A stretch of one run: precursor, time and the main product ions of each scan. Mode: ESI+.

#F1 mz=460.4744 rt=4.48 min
high (>40%): m/z 415.235; 443.182
mid (10-40%): m/z 205.095; 251.143; 416.174; 444.198
low (<10%): m/z 177.080; 249.100; 263.146; 274.046; 309.062; 319.146; 326.881; 327.159; 337.014; 347.082; 348.142; 355.183; 388.135; 392.290; 393.225; 417.174; 424.079; 424.480; 424.752; 425.190; 426.236; 431.982; 433.262; 441.055; 442.444; 443.855

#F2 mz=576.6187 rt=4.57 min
high (>40%): m/z 251.132; 326.186; 461.248
mid (10-40%): m/z 183.196; 211.123; 223.182; 252.042; 327.173; 439.311; 461.432; 462.235; 557.207
low (<10%): m/z 184.191; 286.084; 305.945; 324.242; 385.804; 399.237; 463.408; 480.055; 489.151; 512.143; 516.308; 516.868; 524.208; 529.906; 532.040; 538.911; 539.964; 542.132; 551.047; 557.997; 558.890; 559.317; 560.680; 561.210

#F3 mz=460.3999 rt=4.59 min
high (>40%): m/z 415.188; 443.202
mid (10-40%): m/z 416.176; 425.157; 444.251
low (<10%): m/z 133.122; 177.055; 178.089; 251.134; 263.053; 285.046; 317.070; 319.231; 325.081; 337.032; 347.084; 348.160; 360.138; 372.886; 392.266; 397.196; 400.109; 413.153; 414.154; 414.756; 424.165; 431.114; 432.245; 433.103; 441.031; 441.229; 441.814; 442.084; 442.296; 443.945; 448.459

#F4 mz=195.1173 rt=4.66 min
high (>40%): m/z 176.103
mid (10-40%): m/z 111.116; 137.053; 149.115; 170.928; 175.053
low (<10%): m/z 107.041; 118.010; 151.865

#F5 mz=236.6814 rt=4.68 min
high (>40%): m/z 118.041; 191.073
mid (10-40%): m/z 147.173; 159.141; 175.087; 176.132; 189.086; 195.002; 203.071; 207.138; 217.137
low (<10%): m/z 108.131; 131.142; 133.127; 135.130; 139.103; 141.031; 149.987; 151.139; 157.097; 160.133; 161.087; 165.161; 177.106; 179.089; 185.120; 186.073; 190.088; 192.134; 193.017; 194.191; 199.049; 205.170; 216.025; 218.143; 219.053

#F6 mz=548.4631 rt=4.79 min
high (>40%): m/z 503.238; 531.227
mid (10-40%): m/z 205.033; 504.238; 513.203; 532.171
low (<10%): m/z 161.112; 177.046; 238.969; 249.040; 265.062; 293.081; 309.119; 311.261; 337.047; 353.158; 355.163; 380.087; 397.178; 415.330; 424.004; 443.088; 485.111; 487.138; 501.029; 501.662; 502.102; 502.579; 505.275; 512.613; 512.961; 514.044; 528.648; 529.030; 529.385; 530.045

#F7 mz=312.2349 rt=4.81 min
high (>40%): m/z 145.078; 176.995; 188.073; 295.079
mid (10-40%): m/z 136.104; 143.043; 146.147; 162.034; 163.042; 173.103; 176.068; 178.033; 189.018; 191.981; 192.223; 218.078; 219.005; 234.993; 239.897; 262.972; 281.111; 292.067; 293.045; 294.126
low (<10%): m/z 172.065; 186.179; 197.991; 213.173; 251.956; 264.960; 267.085; 267.994; 270.336; 276.931; 283.003; 304.022

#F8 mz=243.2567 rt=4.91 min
high (>40%): m/z 168.083; 172.040; 186.052; 200.052; 215.975; 223.084
mid (10-40%): m/z 138.990; 165.053; 174.147; 185.049; 199.115; 200.940; 213.053; 224.078
low (<10%): m/z 137.989; 170.862; 181.209; 190.175; 197.022

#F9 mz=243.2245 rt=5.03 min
high (>40%): m/z 168.023; 186.052
mid (10-40%): m/z 223.091
low (<10%): m/z 120.088; 169.059; 184.996; 186.992; 196.097; 200.774; 224.062; 225.058

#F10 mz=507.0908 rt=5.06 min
high (>40%): m/z 476.104
mid (10-40%): m/z 470.142; 477.112; 488.162; 489.158; 490.167
low (<10%): m/z 263.012; 265.007; 277.072; 278.120; 313.130; 314.094; 321.977; 325.830; 326.113; 327.126; 329.103; 381.097; 411.154; 419.053; 440.079; 458.040; 459.209; 460.227; 471.106; 472.103; 475.050; 475.252; 475.569; 476.486; 476.721; 478.167; 487.154; 491.170

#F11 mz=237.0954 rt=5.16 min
high (>40%): m/z 118.057; 161.141; 219.117
mid (10-40%): m/z 159.122; 175.100; 177.155; 191.142; 195.023; 201.149; 217.141
low (<10%): m/z 102.030; 108.081; 119.103; 121.157; 123.091; 127.172; 131.085; 135.143; 145.088; 147.084; 149.121; 149.976; 151.125; 155.170; 157.130; 163.100; 176.127; 185.104; 186.155; 189.111; 192.093; 193.071; 203.041; 204.077; 207.201; 218.077

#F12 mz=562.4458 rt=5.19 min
high (>40%): m/z 526.196; 543.188; 544.200
mid (10-40%): m/z 283.345; 289.127; 290.089; 307.962; 309.019; 360.126; 473.951; 497.339; 500.981; 508.144; 515.115; 515.986; 517.137; 525.216; 527.208; 529.093; 534.083; 542.918; 543.810; 545.155; 545.354
low (<10%): m/z 274.967; 352.209; 473.688; 477.174; 478.147; 492.805; 494.804; 500.062; 514.102; 527.974; 532.210; 547.194

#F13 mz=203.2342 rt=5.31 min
high (>40%): m/z 109.127; 119.128; 133.104; 147.106; 161.115; 175.126
mid (10-40%): m/z 105.088; 121.086; 123.115
low (<10%): m/z 101.134; 110.072; 120.116; 135.177; 148.112; 154.879; 158.974; 161.959; 173.056

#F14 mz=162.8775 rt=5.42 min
high (>40%): m/z 119.136
low (<10%): m/z 105.089; 133.167; 142.913; 143.999

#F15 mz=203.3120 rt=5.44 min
high (>40%): m/z 119.133; 133.159; 154.995; 161.151; 175.149
mid (10-40%): m/z 105.054; 109.105; 121.078; 144.121; 145.149; 147.085; 159.165; 159.904; 160.904; 173.043; 178.909; 186.005; 186.785
low (<10%): m/z 107.146; 123.150; 142.984; 146.147; 147.190; 156.075; 157.120; 160.206; 174.021; 183.124; 184.210; 200.996

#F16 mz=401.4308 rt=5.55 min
high (>40%): m/z 365.231; 372.233; 383.182
mid (10-40%): m/z 241.079; 253.118; 267.094; 289.157; 320.083; 327.135; 355.174; 366.185; 382.221; 384.169; 385.063; 399.351
low (<10%): m/z 199.096; 211.144; 238.999; 243.019; 310.141; 321.142; 323.056; 328.185; 329.209; 337.215; 340.035; 342.236; 347.161; 354.157; 356.153; 359.059; 364.018; 373.155; 380.942; 392.209; 394.055

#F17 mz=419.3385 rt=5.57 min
high (>40%): m/z 383.236; 400.156; 401.206
mid (10-40%): m/z 241.056; 304.211; 347.193; 365.188; 372.115; 389.254; 400.404; 402.206; 417.282
low (<10%): m/z 127.113; 225.182; 227.116; 239.159; 243.082; 261.142; 274.273; 277.181; 279.128; 287.253; 289.114; 293.170; 329.035; 337.206; 346.071; 354.140; 371.209; 375.220; 382.065; 384.174; 390.182; 399.192; 401.665; 403.178

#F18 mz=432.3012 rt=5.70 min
high (>40%): m/z 414.249; 415.168; 430.276
mid (10-40%): m/z 126.106; 133.178; 146.116; 155.084; 185.117; 195.209; 223.133; 231.168; 239.020; 251.179; 284.144; 317.053; 340.206; 358.293; 368.146; 372.961; 391.059; 397.287; 400.186; 401.252; 401.966; 402.970; 412.337; 413.147; 413.303; 416.190
low (<10%): m/z 181.991; 187.022; 209.123; 269.125; 271.189; 384.465; 389.178

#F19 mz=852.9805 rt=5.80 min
high (>40%): m/z 706.423; 707.410
mid (10-40%): m/z 398.378
low (<10%): m/z 380.304; 399.351; 560.363; 706.746; 708.385

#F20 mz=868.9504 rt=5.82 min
high (>40%): m/z 398.319; 706.379; 707.444; 722.423
mid (10-40%): m/z 399.312; 723.408
low (<10%): m/z 271.147; 380.324; 466.303; 560.375; 561.323; 708.332; 724.395; 779.366; 836.179; 847.647

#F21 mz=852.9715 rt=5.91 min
high (>40%): m/z 706.431; 707.402
mid (10-40%): m/z 398.357; 708.408
low (<10%): m/z 380.325; 399.337; 560.350

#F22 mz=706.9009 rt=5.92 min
high (>40%): m/z 560.380
mid (10-40%): m/z 398.369; 561.359; 704.388
low (<10%): m/z 366.336; 380.356; 396.361; 399.376; 558.386; 559.369; 562.351; 705.392

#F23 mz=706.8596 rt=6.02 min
high (>40%): m/z 398.320; 560.323
mid (10-40%): m/z 561.315
low (<10%): m/z 380.326; 399.342; 562.386; 704.366; 705.334

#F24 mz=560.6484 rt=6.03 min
high (>40%): m/z 398.344
mid (10-40%): m/z 366.303; 380.319; 399.356; 541.948
low (<10%): m/z 271.178; 292.110; 334.991; 350.128; 367.282; 379.115; 381.263; 397.241; 412.349; 448.978; 449.854; 470.204; 473.085; 483.179; 497.089; 497.952; 513.201; 514.180; 518.024; 519.522; 523.331; 524.032; 526.202; 527.992; 534.710; 541.048; 542.411; 543.188; 543.525; 543.987; 545.232

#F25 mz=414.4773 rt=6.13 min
high (>40%): m/z 396.302
mid (10-40%): m/z 251.181; 382.321; 397.252; 412.231
low (<10%): m/z 126.130; 150.975; 157.046; 178.134; 181.150; 183.105; 185.015; 197.051; 209.176; 223.041; 232.178; 253.138; 269.282; 272.240; 281.087; 308.007; 338.086; 354.210; 360.100; 367.172; 383.193; 385.182; 394.187; 395.292; 398.200

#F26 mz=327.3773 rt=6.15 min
high (>40%): m/z 309.189
mid (10-40%): m/z 196.972; 233.115; 308.127; 310.114
low (<10%): m/z 145.147; 147.128; 149.022; 157.084; 165.116; 169.991; 177.151; 214.058; 215.175; 217.199; 227.061; 230.178; 246.053; 246.877; 256.830; 258.086; 266.240; 270.094; 278.251; 280.156; 281.122; 282.767; 283.119; 290.188; 292.167; 308.356; 309.774; 311.069

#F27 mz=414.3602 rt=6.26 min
high (>40%): m/z 396.320; 412.346
mid (10-40%): m/z 394.268; 397.266; 398.224
low (<10%): m/z 126.116; 155.079; 157.095; 178.101; 184.961; 195.108; 206.148; 233.023; 251.180; 253.130; 269.180; 285.339; 297.228; 301.016; 308.133; 310.134; 316.074; 350.081; 354.246; 360.067; 377.221; 378.102; 382.387; 384.221; 384.990; 385.347; 386.112; 395.335; 399.239; 405.234; 405.749

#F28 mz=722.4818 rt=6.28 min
high (>40%): m/z 720.405
mid (10-40%): m/z 558.169; 574.351; 575.341; 688.384; 704.377; 705.413
low (<10%): m/z 394.165; 412.356; 413.293; 559.185; 560.125; 576.421; 674.799; 689.341; 690.414; 697.620; 706.384; 717.866

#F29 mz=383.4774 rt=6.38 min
high (>40%): m/z 365.197; 366.199
mid (10-40%): m/z 209.052; 217.180; 225.166; 239.139; 241.137; 259.113; 267.133; 307.182; 323.262; 325.196; 335.297; 337.200; 347.169; 353.222; 355.274
low (<10%): m/z 199.169; 201.096; 203.104; 213.140; 223.142; 237.074; 243.066; 245.108; 249.144; 252.158; 257.059; 272.165; 285.153; 289.172; 295.223; 305.132; 308.251; 348.239; 364.287

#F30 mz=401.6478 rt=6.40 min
high (>40%): m/z 383.197
mid (10-40%): m/z 272.172; 347.201; 365.225; 366.278; 371.211; 384.225
low (<10%): m/z 159.110; 173.095; 223.109; 225.164; 235.131; 239.115; 241.155; 251.198; 253.141; 254.229; 259.101; 263.157; 267.184; 269.112; 275.147; 285.159; 291.149; 295.151; 307.215; 313.128; 337.379; 341.231; 348.222; 353.206; 355.170; 367.204; 372.292; 382.318; 385.223

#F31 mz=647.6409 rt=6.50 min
high (>40%): m/z 603.275; 629.280
mid (10-40%): m/z 500.297; 557.317; 558.275; 585.287; 601.337; 604.266; 611.337; 619.363; 630.260
low (<10%): m/z 387.213; 478.178; 490.214; 501.231; 506.293; 516.254; 559.325; 575.344; 576.273; 583.354; 584.254; 586.322; 602.317; 605.411; 612.256; 620.273; 621.119; 631.271

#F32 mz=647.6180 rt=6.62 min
high (>40%): m/z 603.302; 629.331
mid (10-40%): m/z 557.336; 585.317; 601.359; 604.270; 619.369; 630.261
low (<10%): m/z 415.197; 472.341; 473.322; 500.343; 501.389; 506.327; 516.216; 534.297; 558.332; 575.315; 576.326; 583.352; 584.329; 586.344; 602.361; 605.264; 611.310; 612.308; 620.315; 621.295; 631.348

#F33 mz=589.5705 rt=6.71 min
high (>40%): m/z 322.145; 393.166
mid (10-40%): m/z 181.177; 209.108; 323.133; 381.223; 394.180
low (<10%): m/z 185.102; 210.044; 268.091; 269.153; 294.121; 324.172; 365.129; 382.178; 392.425; 392.718; 476.243; 571.384; 572.230

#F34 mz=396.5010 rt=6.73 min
high (>40%): m/z 152.176; 157.102; 164.124; 166.153; 327.262
mid (10-40%): m/z 129.093; 143.096; 145.164; 150.177; 156.096; 159.029; 162.162; 165.126; 171.167; 178.172; 183.107; 185.142; 213.078; 253.149; 368.237; 378.226; 380.231; 381.272; 382.336; 394.229
low (<10%): m/z 121.116; 131.122; 133.113; 142.072; 161.196; 169.071; 197.026; 311.995; 325.187; 367.242; 379.186

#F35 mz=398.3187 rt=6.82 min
high (>40%): m/z 117.084; 129.113; 133.164; 143.151; 150.178; 157.113; 159.167; 187.059; 201.233; 253.184; 306.022; 380.272; 382.366; 383.255; 396.350
mid (10-40%): m/z 121.146; 131.160; 138.147; 141.991; 158.066; 158.208; 183.084; 191.053; 199.095; 211.116; 213.064; 218.959; 219.182; 224.241; 260.147; 313.991; 321.159; 327.272; 341.146; 368.210; 384.279

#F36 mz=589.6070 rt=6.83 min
high (>40%): m/z 322.110; 393.218
mid (10-40%): m/z 181.096; 209.122; 268.104; 323.149; 381.266; 394.171
low (<10%): m/z 197.065; 210.047; 292.272; 293.057; 293.283; 294.078; 294.951; 365.333; 382.237; 395.180; 427.098; 476.148; 477.180; 511.991; 561.250; 571.350

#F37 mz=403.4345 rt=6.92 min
high (>40%): m/z 367.241; 385.238
mid (10-40%): m/z 223.123; 241.140; 253.210; 349.226; 368.227; 386.213
low (<10%): m/z 125.087; 201.050; 211.096; 225.128; 235.128; 239.121; 254.202; 255.125; 257.136; 259.139; 261.139; 271.172; 275.174; 277.197; 289.190; 291.161; 293.166; 309.110; 321.195; 327.189; 331.234; 337.238; 338.190; 350.239; 355.228; 356.278; 357.195; 373.216

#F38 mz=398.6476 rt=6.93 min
high (>40%): m/z 214.025; 253.201; 327.247; 381.234
mid (10-40%): m/z 119.004; 129.075; 131.084; 135.147; 141.061; 145.077; 146.146; 147.022; 155.142; 157.205; 159.029; 161.155; 169.083; 171.066; 211.103; 221.991; 225.257; 227.152; 238.053; 271.134; 272.211; 310.930; 326.215; 328.367; 330.352; 357.108; 378.272; 379.229; 381.027; 382.203; 382.438; 383.245

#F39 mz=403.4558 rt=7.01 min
high (>40%): m/z 367.246; 385.238
mid (10-40%): m/z 241.195; 309.238; 349.238; 355.218; 368.279; 373.246; 386.240
low (<10%): m/z 125.155; 201.144; 203.223; 219.139; 223.163; 225.141; 235.183; 253.155; 255.219; 257.174; 259.133; 261.222; 271.174; 275.188; 291.238; 295.189; 327.206; 332.227; 337.264; 339.272; 345.181; 350.244; 357.252; 358.220; 383.238; 384.316; 401.305

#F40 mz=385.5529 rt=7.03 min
high (>40%): m/z 367.238
mid (10-40%): m/z 241.148; 253.158; 349.226; 366.245; 368.259
low (<10%): m/z 147.142; 185.138; 197.112; 223.096; 225.193; 239.097; 247.233; 255.143; 257.090; 259.188; 261.157; 265.119; 268.233; 269.145; 271.205; 275.132; 279.152; 291.185; 293.156; 307.210; 309.214; 311.219; 325.212; 327.227; 331.279; 337.265; 338.274; 339.187; 350.252; 355.227

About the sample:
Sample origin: Fungi
Mass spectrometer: amaZon X
Study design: Crude extracts of many fungal strains isolated from plant root endosphere were profiled by UPLC-ESI-MS/MS for chemotaxonomy. Each run is a different strain in pure culture.
Preparation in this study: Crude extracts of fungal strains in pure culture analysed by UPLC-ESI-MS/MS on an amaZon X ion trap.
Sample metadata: material: crude extract of pure fungal culture; method: UPLC-ESI-MS/MS, amaZon X; setting: root endosphere isolate
Data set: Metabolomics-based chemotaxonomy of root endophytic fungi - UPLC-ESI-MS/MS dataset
